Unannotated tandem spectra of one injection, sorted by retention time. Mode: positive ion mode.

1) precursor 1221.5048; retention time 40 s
- major (>50%): 1221.5037
- moderate (15-50%): 1203.4897, 1075.4277
- minor (<15%): 1076.4257, 1204.4933, 486.1968, 1057.4191, 529.2692, 375.1307, 689.9089, 463.3131, 233.8788, 466.3847

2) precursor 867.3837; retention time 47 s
- major (>50%): 511.2508, 681.3203
- moderate (15-50%): 682.3231
- minor (<15%): 512.2533, 438.1985, 414.1982, 568.2712, 867.3834, 606.2888, 268.1291, 171.0762, 284.1237, 244.1294, 624.2646, 454.1928, 301.1512, 325.1506, 849.3681, 450.5297, 792.3574, 250.9847, 521.0283

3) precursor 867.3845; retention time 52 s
- major (>50%): 511.2506, 681.3199
- moderate (15-50%): 682.3224, 512.2537
- minor (<15%): 414.1985, 438.1986, 606.2891, 171.0762, 568.2721, 268.1284, 867.3762, 284.1243, 381.1770, 624.2612, 244.1287, 155.0812, 454.1929, 792.3515, 511.2896, 325.1507, 511.2117, 226.1184, 341.1469

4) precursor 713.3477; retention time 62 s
- major (>50%): 543.2406
- moderate (15-50%): 544.2437
- minor (<15%): 430.1938, 600.2620, 260.1244, 284.1241, 713.3454, 301.1504, 317.1447, 431.1946, 454.2275, 525.2300, 155.0811

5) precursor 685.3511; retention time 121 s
- major (>50%): 529.2616
- moderate (15-50%): 302.1711, 359.1926, 530.2649
- minor (<15%): 171.0765, 511.2507, 398.1674, 483.2562, 228.0978, 356.1928, 426.1977, 416.1786, 341.1466, 129.1024, 285.1198, 384.1876, 341.1823, 143.0816, 303.1744, 416.2130

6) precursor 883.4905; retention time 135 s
- major (>50%): 713.3830, 883.4901
- moderate (15-50%): 543.3135, 714.3864, 551.2823
- minor (<15%): 525.3027, 695.3702, 544.3168, 446.2601, 171.0763, 523.2858, 381.2133, 721.3873, 410.2396, 600.3334, 268.1288, 300.1557, 297.1920, 693.3923, 312.8862, 187.1073, 438.2345, 438.1986, 284.1608, 226.1184, 353.2199, 312.9008, 703.3745

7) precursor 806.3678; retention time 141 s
- major (>50%): 602.2780
- moderate (15-50%): 357.1404, 242.1135, 513.2299, 485.2352, 414.1622, 171.0764, 603.2806, 418.2090, 584.2678
- minor (<15%): 467.2252, 495.2195, 188.1029, 272.1241, 361.1711, 343.1609, 433.2086, 432.2111, 244.1294, 315.1663, 514.2334, 446.2021, 260.1242, 299.1351, 189.1233, 689.3251, 227.1029, 297.1560

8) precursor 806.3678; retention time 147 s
- major (>50%): 602.2778, 357.1404
- moderate (15-50%): 513.2300, 242.1135, 485.2355, 414.1616, 188.1029, 603.2807, 171.0765, 467.2246
- minor (<15%): 584.2673, 418.2090, 495.2198, 272.1242, 689.3260, 361.1706, 699.3088, 446.2032, 431.1892, 343.1608, 486.2383, 396.1502, 717.3197, 244.1289, 358.1429, 315.1660, 297.1559, 590.2556

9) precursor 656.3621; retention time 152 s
- major (>50%): 302.1710
- moderate (15-50%): 656.3612, 242.1135, 327.2027, 355.1975, 543.2770, 171.0764
- minor (<15%): 284.1604, 303.1747, 544.2803, 227.1389, 373.2083, 143.0816, 199.1439, 487.2509, 189.1233, 525.2676, 328.2062, 355.1649, 214.1188, 356.2017, 346.1606, 412.2193, 412.1824

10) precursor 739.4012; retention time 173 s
- major (>50%): 399.2239, 569.2930
- moderate (15-50%): 171.0764
- minor (<15%): 570.2962, 400.2270, 302.1711, 268.1292, 410.2395, 438.2033, 438.2346, 381.1773, 456.2446, 551.2821, 515.2451, 325.1502

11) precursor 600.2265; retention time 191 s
- major (>50%): 600.2267
- moderate (15-50%): 344.1096, 257.1243, 500.2106
- minor (<15%): 197.0920, 263.1389, 483.1842, 275.0518, 209.1284, 215.0305, 501.2137, 215.1027, 345.1131, 243.0255, 229.1291, 112.0869, 258.1288, 338.1706, 181.1335, 441.1618, 115.0866, 140.0817, 157.1086, 284.1021, 582.2162, 153.1384, 541.1778, 167.0271

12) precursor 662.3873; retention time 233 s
- major (>50%): 277.1659
- moderate (15-50%): 234.1237, 390.2500, 249.1709
- minor (<15%): 278.1695, 229.1547, 362.2549, 342.2387, 391.2534, 235.1275, 250.1747

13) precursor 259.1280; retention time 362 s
- major (>50%): 259.1281
- minor (<15%): 172.9521, 109.1013, 113.0596, 195.9674, 183.1012, 132.9871, 223.1328, 165.0910, 225.1120, 179.1063, 137.0963, 190.9871, 123.0804, 241.1422, 119.0855, 239.9696, 104.9921, 154.9422, 163.0649

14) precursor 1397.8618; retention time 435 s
- major (>50%): 626.3758, 284.2220, 527.3073
- moderate (15-50%): 256.2271, 244.0929, 343.1610, 739.4595, 609.3487, 399.2489
- minor (<15%): 416.2759, 344.1458, 598.3811, 627.3783, 936.5367, 311.1711, 298.1398, 528.3095, 456.2452, 296.1967, 626.4285, 626.3225, 279.1701, 740.4591, 285.2261, 341.2185, 494.3234, 315.1663, 466.3276

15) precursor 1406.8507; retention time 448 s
- major (>50%): 310.2377, 652.3917
- moderate (15-50%): 553.3235, 282.2429, 244.0928, 425.2644, 343.1617, 344.1454, 765.4776, 442.2913
- minor (<15%): 635.3643, 624.3963, 653.3943, 311.1716, 298.1400, 456.2447, 296.1960, 279.1714, 311.2407, 326.1344, 292.2277, 554.3270, 634.3815, 589.3608, 962.5565, 832.0076, 1024.7277, 315.1652

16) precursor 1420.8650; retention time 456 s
- major (>50%): 310.2376, 666.4072
- moderate (15-50%): 553.3229, 282.2427, 244.0928, 425.2645, 357.1769, 442.2913
- minor (<15%): 779.4908, 358.1609, 667.4099, 649.3806, 311.1714, 638.4120, 312.1553, 311.2411, 242.1500, 554.3270, 470.2607, 648.3964, 424.2555, 296.1969, 329.1816, 355.2338, 340.1504, 292.2271, 279.1703, 214.1551

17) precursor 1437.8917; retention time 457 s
- major (>50%): 310.2376, 666.4072, 553.3229
- moderate (15-50%): 282.2426, 244.0928, 779.4912, 425.2642, 357.1770
- minor (<15%): 442.2913, 649.3803, 667.4105, 638.4131, 358.1607, 311.1714, 312.1554, 470.2614, 311.2411, 976.5721, 424.2552, 242.1493, 554.3253, 648.3965, 329.1818, 355.2337, 296.1963, 340.1507, 761.4810, 535.3127

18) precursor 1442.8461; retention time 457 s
- major (>50%): 1442.8475
- minor (<15%): 311.2407, 554.3275, 310.2376, 1018.5887, 668.4153, 553.3264, 667.4091, 555.3304, 669.4148, 1329.7568, 1369.8979, 461.1992, 482.9920, 1435.3250, 161.9264, 460.0827, 254.0245, 255.1658, 191.9498, 202.9164, 108.0129

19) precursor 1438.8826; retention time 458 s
- major (>50%): 666.4074, 310.2376, 553.3230
- moderate (15-50%): 282.2426, 667.4098, 244.0928, 779.4918, 425.2646, 357.1772
- minor (<15%): 442.2911, 311.2408, 554.3268, 358.1607, 649.3810, 312.1552, 780.4934, 638.4117, 976.5721, 311.1714, 470.2610, 329.1813, 242.1500, 424.2555, 648.3980, 283.2462, 340.1505, 994.5809, 535.3123

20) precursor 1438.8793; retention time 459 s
- major (>50%): 666.4073, 310.2377, 553.3233
- moderate (15-50%): 779.4905, 282.2428, 244.0928, 667.4105, 425.2646, 357.1770
- minor (<15%): 649.3809, 442.2911, 311.2408, 358.1613, 554.3268, 638.4130, 329.1826, 311.1718, 976.5693, 470.2612, 312.1556, 994.5753, 242.1500, 780.4930, 648.3980, 424.2546, 201.1235, 355.2347, 642.3829

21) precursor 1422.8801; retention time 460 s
- major (>50%): 312.2534, 668.4232
- moderate (15-50%): 555.3387, 244.0928, 284.2585, 357.1772, 427.2797, 444.3073, 781.5054, 310.2371
- minor (<15%): 358.1613, 640.4276, 669.4260, 311.1713, 651.3954, 666.4058, 312.1548, 470.2614, 296.1968, 242.1500, 313.2562, 311.2407, 667.4091, 553.3208, 355.2335, 556.3427, 782.5092, 424.2549

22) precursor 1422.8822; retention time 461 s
- major (>50%): 312.2535, 668.4232, 555.3382
- moderate (15-50%): 244.0929, 284.2584, 357.1770, 781.5066, 444.3062, 427.2794
- minor (<15%): 310.2378, 358.1608, 311.1714, 312.1555, 669.4242, 242.1499, 640.4280, 651.3972, 313.2567, 329.1827, 666.4069, 340.1512, 470.2606, 355.2339, 424.2559, 556.3432, 296.1967, 553.3234, 294.2424

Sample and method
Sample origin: Pseudomonas sp. GM25
Acquired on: Q Exactive
Extract: methanol-water (1:1)
Medium: R2A
Material: culture supernatant
Strain: Pseudomonas sp. GM25
Method: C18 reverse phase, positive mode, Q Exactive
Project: Populus trees 153 microbial isolates
